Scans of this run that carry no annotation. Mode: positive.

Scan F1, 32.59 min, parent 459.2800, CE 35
146.9197:29; 148.0442:66; 185.1799:38; 213.1303:296; 229.1421:24; 246.1268:310; 247.0753:1000; 258.1742:14; 260.2161:17; 267.1895:163; 310.2354:18; 312.0692:715; 313.1428:15; 344.2985:18; 359.2363:14; 413.1405:26; 422.8697:19; 440.2625:112; 441.2946:155; 442.2129:19; 449.6648:32; 450.3690:23.

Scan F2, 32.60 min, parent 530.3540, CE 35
355.3857:115; 399.1948:113; 416.4676:170; 417.2944:106; 422.9759:485; 441.3920:122; 454.6917:171; 457.1503:101; 458.2110:128; 463.9008:137; 464.7102:100; 466.2775:130; 486.5562:171; 503.0437:144; 507.8484:204; 511.4532:122; 512.3651:516; 513.2339:145; 520.7501:765; 521.5248:1000; 522.4086:169; 523.6097:411.

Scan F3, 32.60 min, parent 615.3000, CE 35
229.1084:529; 241.0894:69; 315.2479:45; 331.2281:68; 339.1475:48; 341.2041:40; 357.3162:197; 369.1801:501; 386.3023:93; 387.2529:684; 401.3080:47; 466.2695:83; 513.9089:40; 523.0345:385; 524.3682:44; 551.2260:94; 579.2026:409; 596.6182:238; 597.2913:1000; 598.3192:102; 605.7383:383; 606.5596:114.

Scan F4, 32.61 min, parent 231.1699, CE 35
71.9477:798; 73.0137:291; 84.0591:28; 131.9625:342; 133.0243:577; 185.2303:154; 186.1119:657; 188.1658:16; 203.9227:115; 214.0506:1000; 215.1125:14.

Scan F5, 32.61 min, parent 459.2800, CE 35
146.9967:18; 148.0360:59; 184.9982:29; 213.1591:265; 229.1698:24; 246.2491:234; 247.0989:1000; 267.2066:169; 309.2151:23; 312.0772:705; 313.0661:21; 327.3031:17; 328.2604:25; 342.2236:12; 344.3416:16; 360.2861:24; 413.2645:27; 423.3216:21; 440.4743:120; 441.3159:153; 449.6908:25; 450.5464:22.

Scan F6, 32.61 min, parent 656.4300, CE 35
213.0522:75; 226.1824:130; 244.2478:407; 331.3143:351; 413.3546:96; 426.3740:246; 440.2982:96; 444.3704:295; 477.3828:114; 534.9800:168; 543.5297:96; 551.2630:103; 581.5638:206; 591.9896:205; 594.5285:103; 614.3668:66; 620.3843:85; 621.3691:66; 626.5527:87; 638.4089:1000; 639.5391:159; 647.0800:251.

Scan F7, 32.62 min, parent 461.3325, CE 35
200.9273:73; 217.0842:35; 244.1286:72; 262.9785:88; 288.3550:71; 296.6770:44; 331.0506:155; 343.7010:47; 352.9109:334; 396.4732:48; 400.9179:62; 405.2681:98; 414.0775:35; 416.9185:44; 432.8923:47; 435.2694:59; 444.0298:733; 445.1887:108; 446.1691:71; 450.5282:85; 452.8168:1000; 453.5415:251.

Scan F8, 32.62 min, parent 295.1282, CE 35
182.0752:58; 249.2449:16; 277.1143:1000.

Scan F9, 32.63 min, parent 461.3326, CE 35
233.1758:49; 235.1589:35; 244.0851:50; 262.8931:73; 315.1291:40; 331.1531:118; 352.7065:223; 353.4258:80; 363.1551:38; 371.7250:46; 387.3329:45; 388.9834:70; 396.3073:40; 402.3311:65; 405.2904:53; 406.3123:76; 439.1288:35; 444.0145:583; 445.3029:108; 450.4622:76; 453.0331:1000; 453.7912:86.

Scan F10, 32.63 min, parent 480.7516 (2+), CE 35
219.1767:85; 247.0686:197; 357.7493:1000; 358.4166:18; 462.3097:32; 463.3531:39; 471.6467:28; 472.3496:41; 646.7835:12; 714.4341:667; 715.5342:17.

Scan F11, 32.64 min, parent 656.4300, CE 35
226.0783:140; 244.2155:318; 331.2985:513; 412.6609:109; 426.2914:294; 444.4010:536; 477.1874:71; 526.3983:99; 534.9777:212; 543.3509:130; 555.4161:71; 572.7126:110; 581.6331:170; 591.9121:158; 594.5539:154; 620.3580:91; 621.3169:73; 626.6312:120; 638.4465:1000; 639.4984:127; 647.2021:240; 648.0093:113.

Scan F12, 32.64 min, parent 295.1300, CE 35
136.0036:11; 182.1116:79; 249.1761:20; 277.0989:1000.

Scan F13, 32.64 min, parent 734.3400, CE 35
263.1327:122; 341.2304:147; 377.3444:123; 392.1429:164; 393.0964:108; 410.3085:404; 420.2358:288; 427.2393:330; 437.2734:141; 438.2671:443; 455.1711:976; 472.2436:304; 552.4468:136; 569.3021:143; 602.4512:111; 603.4530:138; 627.0858:204; 699.4305:158; 700.4119:121; 715.5029:179; 716.4219:569; 717.3754:1000.

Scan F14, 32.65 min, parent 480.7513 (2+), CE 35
219.1449:68; 247.1373:153; 357.7276:1000; 462.2348:26; 463.3232:16; 471.1963:11; 471.8196:17; 472.4594:20; 617.5485:12; 714.4008:696; 811.5082:10.

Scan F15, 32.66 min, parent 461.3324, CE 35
201.0753:33; 245.1677:44; 246.0166:35; 255.1981:32; 263.0903:79; 298.0376:22; 313.1531:30; 327.1666:22; 331.1522:74; 349.2416:27; 370.6914:79; 396.3613:35; 404.0179:25; 406.0945:51; 416.7211:38; 421.3742:34; 423.9228:28; 443.8756:611; 445.0592:101; 446.2981:23; 452.7821:1000; 453.4979:44.

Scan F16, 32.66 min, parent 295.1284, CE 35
85.9703:12; 182.0290:71; 249.1645:12; 277.0807:1000; 278.1718:12.

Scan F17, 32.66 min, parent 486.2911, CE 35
171.0110:21; 199.0038:91; 229.1990:65; 258.1561:17; 280.0898:24; 288.0656:39; 296.1566:43; 298.1929:336; 352.2333:22; 353.2444:19; 369.2373:135; 379.3047:101; 385.3703:26; 397.2090:1000; 450.3949:26; 468.2479:133; 469.3236:11; 477.1313:15; 478.1169:17.

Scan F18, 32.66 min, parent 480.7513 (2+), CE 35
219.0490:61; 246.9997:179; 248.0324:14; 357.8404:1000; 462.8966:12; 472.2657:17; 714.4104:517; 715.4901:171.

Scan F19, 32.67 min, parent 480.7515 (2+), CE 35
219.0871:68; 247.0995:174; 357.7324:1000; 462.2448:12; 463.2383:15; 471.7141:21; 472.4265:16; 714.4201:658.

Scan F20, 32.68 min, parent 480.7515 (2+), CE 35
219.1172:63; 247.0376:160; 248.1205:16; 357.8283:1000; 463.2719:13; 472.1963:31; 714.3800:511; 715.4269:161.

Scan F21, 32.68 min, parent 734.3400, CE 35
263.2238:177; 340.2333:80; 341.2659:72; 392.2925:178; 410.3058:455; 420.2495:262; 427.3068:212; 437.2475:123; 438.2143:289; 454.5214:71; 455.2547:897; 472.2767:334; 552.3890:140; 569.1624:147; 572.3459:73; 603.3896:93; 626.7234:101; 699.4505:101; 700.4113:85; 715.4078:249; 716.4564:508; 717.4252:1000.

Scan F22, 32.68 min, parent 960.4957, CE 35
336.2982:34; 354.3554:92; 471.3116:31; 472.2715:21; 489.3301:39; 565.4194:32; 582.4291:102; 583.3644:20; 600.4308:546; 696.6031:22; 697.4388:59; 714.4283:1000; 754.3963:14; 811.4473:22; 852.6190:35; 853.4062:46; 854.5184:21; 870.5357:35; 871.3711:18; 941.5555:43; 942.6534:62; 943.6218:83.

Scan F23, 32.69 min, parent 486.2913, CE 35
171.0451:30; 197.0400:19; 199.0302:95; 229.1297:122; 245.2011:13; 258.2379:24; 280.2260:35; 288.0669:45; 296.1007:23; 298.2262:316; 352.1838:18; 353.2679:28; 369.3000:156; 379.3142:111; 385.2678:19; 397.3257:1000; 450.3526:32; 468.2333:193; 469.3658:12; 477.0471:14; 477.9843:17; 478.7233:13.

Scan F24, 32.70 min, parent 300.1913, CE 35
115.9316:1000; 132.0095:20; 141.0361:221; 157.0071:26; 168.9219:809; 185.0450:482; 187.0057:16; 203.1254:18; 229.1343:372; 254.0659:11; 282.0456:132; 291.1312:40.

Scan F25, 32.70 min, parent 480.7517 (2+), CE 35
219.0375:78; 247.0852:168; 248.1522:28; 357.8378:1000; 463.3549:11; 471.6988:11; 714.4186:542; 715.4413:156.

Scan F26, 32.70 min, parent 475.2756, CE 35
169.0493:13; 199.0932:22; 213.1235:72; 227.0627:139; 231.1243:306; 244.9626:11; 247.1860:10; 249.0677:338; 324.9574:14; 328.0452:19; 338.3141:10; 343.0567:19; 352.6718:10; 356.1391:304; 375.2429:39; 376.3504:27; 417.9128:19; 429.5037:12; 438.1336:21; 439.2531:26; 457.2385:1000; 463.3658:15.

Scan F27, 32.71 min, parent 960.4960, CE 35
336.3058:38; 354.2845:70; 361.1838:17; 471.3094:37; 489.2039:46; 565.3752:21; 582.4677:88; 583.4891:24; 600.4228:541; 696.4526:21; 697.5424:49; 714.4200:1000; 754.3884:19; 771.4298:18; 811.4568:22; 852.3878:33; 853.4689:57; 870.5293:50; 871.4683:25; 941.4245:40; 942.5715:74; 943.5817:94.

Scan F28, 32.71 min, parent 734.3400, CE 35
263.1930:202; 340.2488:101; 392.2650:164; 410.3408:390; 420.2711:184; 427.2690:275; 437.1985:128; 438.2308:368; 454.2963:152; 455.2542:958; 472.3583:376; 491.2607:108; 506.2117:94; 552.3677:184; 569.3305:117; 602.3711:91; 627.0048:171; 698.4835:119; 699.5416:131; 715.3521:253; 716.4158:663; 717.4978:1000.

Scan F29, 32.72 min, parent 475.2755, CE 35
169.0508:15; 199.1262:17; 213.0829:72; 227.1243:138; 229.0939:13; 231.1225:339; 247.1391:10; 249.1525:370; 280.1592:11; 325.1161:13; 328.2235:12; 343.1525:26; 356.1449:423; 361.0168:11; 362.1812:15; 375.2360:50; 376.3984:25; 428.3529:11; 439.3354:15; 457.2461:1000; 465.7579:17; 466.3600:14.

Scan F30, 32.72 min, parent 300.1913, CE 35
115.9441:1000; 140.9899:123; 156.9964:23; 168.9920:466; 184.9248:506; 187.0843:16; 202.9950:21; 229.1111:222; 282.1898:50; 290.9963:21.

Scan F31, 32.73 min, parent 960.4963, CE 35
336.2300:23; 354.3500:73; 471.3004:39; 472.2276:19; 489.1874:39; 565.4315:34; 575.3185:17; 582.3937:128; 583.4786:21; 600.4249:538; 696.4598:25; 697.4975:56; 714.4360:1000; 811.4099:26; 852.3980:19; 853.3619:36; 854.4404:19; 870.4149:65; 871.5131:22; 941.6187:32; 942.5645:71; 943.5219:99.

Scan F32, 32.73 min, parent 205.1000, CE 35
187.9871:1000.

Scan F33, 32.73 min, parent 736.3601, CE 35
287.2034:34; 304.1977:34; 305.3096:24; 490.4156:22; 507.4601:33; 508.3670:55; 509.4269:41; 533.4648:27; 534.4896:29; 572.4086:23; 588.2864:53; 589.3971:41; 605.3664:907; 606.3824:1000; 623.3920:407; 624.4538:415; 701.4517:45; 702.4167:96; 703.5637:28; 718.5881:65; 719.4568:107; 720.4734:59.

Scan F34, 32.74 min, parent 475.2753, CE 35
199.0870:19; 213.0931:99; 227.0643:135; 231.1053:389; 246.1245:17; 249.0440:402; 286.1170:13; 297.1396:11; 328.0534:11; 338.2614:10; 356.2528:462; 361.2676:11; 362.2422:20; 375.0450:22; 376.2199:10; 417.7154:18; 429.1859:16; 432.3743:13; 439.2312:18; 456.3451:51; 457.2689:1000; 458.0100:13.

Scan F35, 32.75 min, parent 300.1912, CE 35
115.9347:1000; 140.9966:125; 157.1194:33; 169.0017:529; 184.9577:488; 203.0250:27; 229.2224:153; 282.1748:84; 288.2166:11.

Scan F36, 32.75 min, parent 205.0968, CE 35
188.0414:1000.

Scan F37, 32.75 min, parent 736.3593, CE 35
304.3454:35; 305.2762:19; 416.2606:28; 433.2438:21; 508.3196:111; 509.3606:47; 534.2231:29; 572.4875:39; 588.3162:30; 589.4401:41; 605.4128:1000; 606.3777:970; 614.7246:20; 623.3665:398; 624.4566:460; 662.2384:21; 701.4253:31; 702.3312:96; 703.5136:30; 718.7792:65; 719.4697:113; 720.4908:44.

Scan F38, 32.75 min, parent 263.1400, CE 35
85.9619:133; 132.8923:23; 150.0268:1000; 169.1016:20; 215.1551:84; 217.0527:279; 244.9827:194; 246.0901:23; 253.8548:10.

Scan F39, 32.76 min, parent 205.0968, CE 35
187.9982:1000.

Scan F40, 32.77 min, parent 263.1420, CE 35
85.9793:138; 132.9599:26; 149.9306:1000; 169.1308:30; 215.1265:81; 217.1268:318; 245.0146:224; 246.1040:14.

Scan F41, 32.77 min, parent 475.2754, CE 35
200.0066:21; 213.0373:48; 214.2082:38; 227.1652:85; 228.1780:82; 231.0565:214; 232.0905:117; 248.9997:210; 250.0691:135; 327.1540:21; 344.3308:15; 345.2733:21; 356.2630:157; 357.2866:306; 377.4417:24; 418.4398:35; 440.2945:22; 454.7303:15; 457.1771:68; 458.2679:1000; 467.2083:31; 468.0653:23.

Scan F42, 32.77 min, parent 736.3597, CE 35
287.3217:19; 304.2528:26; 433.3272:18; 434.3967:19; 508.3983:80; 509.3680:50; 533.4944:19; 571.3717:27; 588.4005:32; 589.3711:55; 590.4463:29; 605.3528:754; 606.3649:1000; 623.3834:335; 624.4142:383; 694.4979:18; 701.6118:54; 702.3967:87; 703.5414:31; 718.4300:43; 719.5024:130; 720.5549:45.

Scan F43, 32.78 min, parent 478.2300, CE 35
155.0698:43; 231.1875:53; 232.1207:44; 242.0353:110; 250.0993:61; 260.1972:1000; 284.2172:38; 331.3198:148; 340.8810:34; 349.9686:75; 358.0935:214; 359.1340:40; 371.1635:52; 389.2744:122; 414.0678:93; 432.3672:32; 445.3518:38; 459.2812:299; 460.2835:661; 461.3688:213; 469.4842:58; 470.3686:38.

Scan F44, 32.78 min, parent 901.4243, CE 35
385.2665:144; 499.2188:31; 517.3135:49; 597.4294:42; 665.2181:52; 677.3110:24; 678.2966:43; 686.3550:34; 695.3723:190; 696.3853:131; 713.4078:189; 776.4329:53; 777.4184:89; 784.3611:26; 787.4962:37; 794.4605:437; 795.3701:1000; 812.3875:474; 865.4182:23; 866.4528:50; 883.4818:214; 884.4448:41.

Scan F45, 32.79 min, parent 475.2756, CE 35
213.1115:62; 214.0097:27; 226.9589:68; 228.1205:81; 231.0359:298; 232.1299:136; 249.0567:277; 250.1408:195; 262.8950:13; 327.2123:23; 345.2236:14; 356.1919:136; 357.1964:354; 404.3850:19; 409.8436:18; 418.0327:36; 418.9052:16; 440.2978:22; 457.5131:259; 458.2893:1000; 464.2365:23; 467.2452:45.

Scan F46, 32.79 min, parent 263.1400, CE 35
86.0629:117; 103.9558:12; 133.0655:39; 149.9549:1000; 169.0139:34; 215.1297:103; 217.1362:270; 245.0706:241; 246.0677:13.

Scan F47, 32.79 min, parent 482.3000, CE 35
173.0576:25; 219.0601:35; 247.0431:121; 248.0401:63; 249.0564:25; 270.2398:1000; 358.1171:374; 358.8712:643; 375.3711:11; 393.4118:13; 404.4564:13; 420.3878:17; 426.2485:58; 444.3357:10; 447.7518:13; 464.2210:70; 465.0620:14; 472.9522:65; 473.9109:28.

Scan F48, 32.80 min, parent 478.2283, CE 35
233.2579:45; 242.2255:120; 249.0680:41; 250.1435:67; 251.1399:80; 260.1929:1000; 302.2127:40; 331.2173:131; 349.7425:41; 357.3087:52; 358.2607:235; 371.2081:68; 373.2138:31; 389.2801:103; 413.9598:48; 432.4857:37; 442.3995:35; 459.3217:355; 460.2675:595; 461.3405:112; 469.1481:84; 469.7975:34.

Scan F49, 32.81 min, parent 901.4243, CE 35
385.3517:144; 499.2340:29; 514.2332:27; 517.2393:69; 597.3690:37; 665.3884:36; 677.5593:34; 678.4094:24; 695.3419:164; 696.3496:154; 713.3912:190; 776.3923:47; 777.3192:103; 787.4907:28; 794.4169:406; 795.3677:1000; 812.3610:477; 865.4141:36; 866.4073:59; 882.8787:55; 883.4932:193; 884.3882:43.

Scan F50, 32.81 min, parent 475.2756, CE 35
185.0211:11; 199.0212:16; 200.1544:14; 213.0453:51; 214.0846:30; 227.0134:72; 228.1136:65; 231.0546:193; 232.0744:161; 249.0511:261; 250.0681:134; 263.1242:14; 326.9957:12; 329.2441:12; 345.2601:15; 356.3221:156; 357.1902:310; 440.2739:12; 457.5247:198; 458.3024:1000; 467.5057:15.

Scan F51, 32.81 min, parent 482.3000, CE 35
172.9606:23; 219.1534:63; 220.1200:19; 246.9561:160; 247.8510:44; 248.8353:29; 270.1587:1000; 284.0943:28; 346.9210:26; 358.1730:517; 358.8343:888; 360.2830:33; 363.2760:24; 368.7423:38; 401.2743:23; 409.1518:20; 426.3931:107; 445.9297:26; 464.2650:71; 465.1723:34; 473.0591:179; 473.9526:25.

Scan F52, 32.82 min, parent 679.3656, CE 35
459.2647:531; 460.2728:1000; 461.2527:559; 532.2530:184; 533.3318:115; 548.4097:75; 555.7083:102; 585.3318:117; 588.5366:116; 594.1355:79; 598.3633:74; 599.3990:77; 612.7247:84; 613.3686:184; 636.5258:137; 643.3814:102; 660.6180:235; 661.4598:400; 662.3858:163; 667.1369:97; 668.0402:90; 670.0273:704.

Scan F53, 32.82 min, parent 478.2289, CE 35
231.0891:37; 233.1764:51; 242.1577:136; 245.1129:40; 249.1031:53; 251.0595:41; 260.1281:1000; 331.3027:80; 349.9588:60; 358.0622:226; 358.7856:36; 365.3170:43; 371.2581:34; 373.2018:41; 389.2323:118; 413.8981:79; 427.1923:60; 442.3295:62; 459.3385:245; 460.2870:525; 461.3940:109; 469.5536:77.

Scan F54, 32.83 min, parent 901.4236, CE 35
385.3199:149; 499.3230:40; 517.1742:67; 597.4009:33; 637.2785:28; 642.6423:27; 665.4232:33; 678.3582:42; 686.4500:27; 695.3016:213; 696.3170:155; 713.4405:191; 776.3725:30; 777.3082:124; 784.4350:28; 787.5182:24; 794.5766:598; 795.4927:1000; 812.4695:483; 866.4827:61; 883.4391:220; 884.3356:50.

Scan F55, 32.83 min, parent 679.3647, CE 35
459.3047:542; 460.2560:1000; 461.4161:384; 514.3434:105; 532.3569:227; 543.7239:117; 548.4387:89; 555.5666:143; 573.8676:92; 585.5322:120; 593.8801:225; 600.6079:96; 612.8305:88; 613.5967:119; 630.7010:132; 636.7822:119; 660.8936:217; 661.6096:181; 662.4009:87; 667.9803:80; 669.7827:517; 670.7458:281.

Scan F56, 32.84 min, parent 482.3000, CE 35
173.1471:20; 213.1216:13; 219.0749:51; 220.2256:18; 247.0971:120; 263.2749:16; 270.1049:1000; 310.1281:19; 359.3461:15; 361.0115:12; 362.0067:15; 393.2087:12; 408.3402:12; 410.2320:13; 419.4978:12; 426.3574:58; 431.7480:32; 440.2825:27; 464.2264:82; 465.3292:25; 473.0876:76; 473.9236:56.

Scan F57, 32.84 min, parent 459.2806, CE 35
147.9498:60; 185.0665:17; 212.9993:195; 214.0596:37; 247.0954:1000; 248.1933:118; 267.0834:140; 268.2013:34; 312.0842:592; 313.1376:119; 413.0573:10; 441.2029:58; 442.2971:53; 451.4360:17.

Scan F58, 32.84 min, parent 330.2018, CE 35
132.0074:40; 152.9074:26; 154.8987:34; 171.0327:219; 180.9958:48; 198.9832:1000; 209.2306:18; 217.1106:30; 226.8469:11; 229.2147:602; 239.8582:12; 268.2021:20; 269.2173:16; 284.0098:12; 286.1514:160; 294.1756:13; 295.3510:12; 312.2103:447; 314.6781:12; 320.6946:19.

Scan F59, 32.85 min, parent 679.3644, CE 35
416.3422:103; 442.3123:105; 459.2477:500; 460.3082:1000; 461.2784:412; 497.4349:102; 505.4052:97; 514.3560:120; 532.3909:152; 555.4219:205; 565.5132:115; 579.4203:186; 599.9337:99; 613.2449:216; 615.6506:124; 630.8666:172; 643.5397:116; 660.4962:258; 661.4661:509; 662.4593:245; 667.2318:165; 669.9410:551.

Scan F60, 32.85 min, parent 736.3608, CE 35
287.2784:21; 304.2538:28; 322.2484:12; 416.2708:18; 433.3706:20; 441.3914:14; 507.2540:14; 508.3381:60; 533.4848:32; 570.2993:17; 571.1645:14; 588.2733:62; 589.4307:21; 605.3358:1000; 606.3060:17; 623.3688:495; 701.4069:41; 702.5511:25; 718.3618:74; 719.4736:63.

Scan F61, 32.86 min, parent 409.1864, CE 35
175.0708:104; 181.1069:305; 205.1362:947; 222.0360:105; 223.0362:135; 235.7525:75; 237.1304:132; 244.1565:157; 245.0713:315; 272.2713:509; 274.2237:148; 310.1886:301; 320.0880:324; 355.3658:180; 357.8172:80; 359.3214:310; 365.4207:241; 366.8831:80; 378.3110:360; 379.4664:86; 392.2083:262; 400.7398:1000.

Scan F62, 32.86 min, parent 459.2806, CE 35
148.0353:60; 185.0973:24; 213.0242:215; 214.1163:28; 229.1323:19; 247.0870:1000; 248.1756:87; 267.0883:122; 268.1298:19; 312.0910:581; 313.1861:111; 360.1571:10; 441.1930:67; 442.3871:32; 450.7756:15.

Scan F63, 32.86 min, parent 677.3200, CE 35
313.2217:22; 441.3684:33; 459.2725:1000; 460.3314:23; 462.2480:11; 513.3176:33; 531.3653:125; 640.4142:11; 641.4053:16; 658.5236:31; 659.4391:69; 668.2444:12.

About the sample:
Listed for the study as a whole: food metagenome, blank sample
Mass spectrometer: LTQ-FT (Thermo Fisher Scientific)
Sample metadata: organism: food metagenome; food: Natto
Dataset: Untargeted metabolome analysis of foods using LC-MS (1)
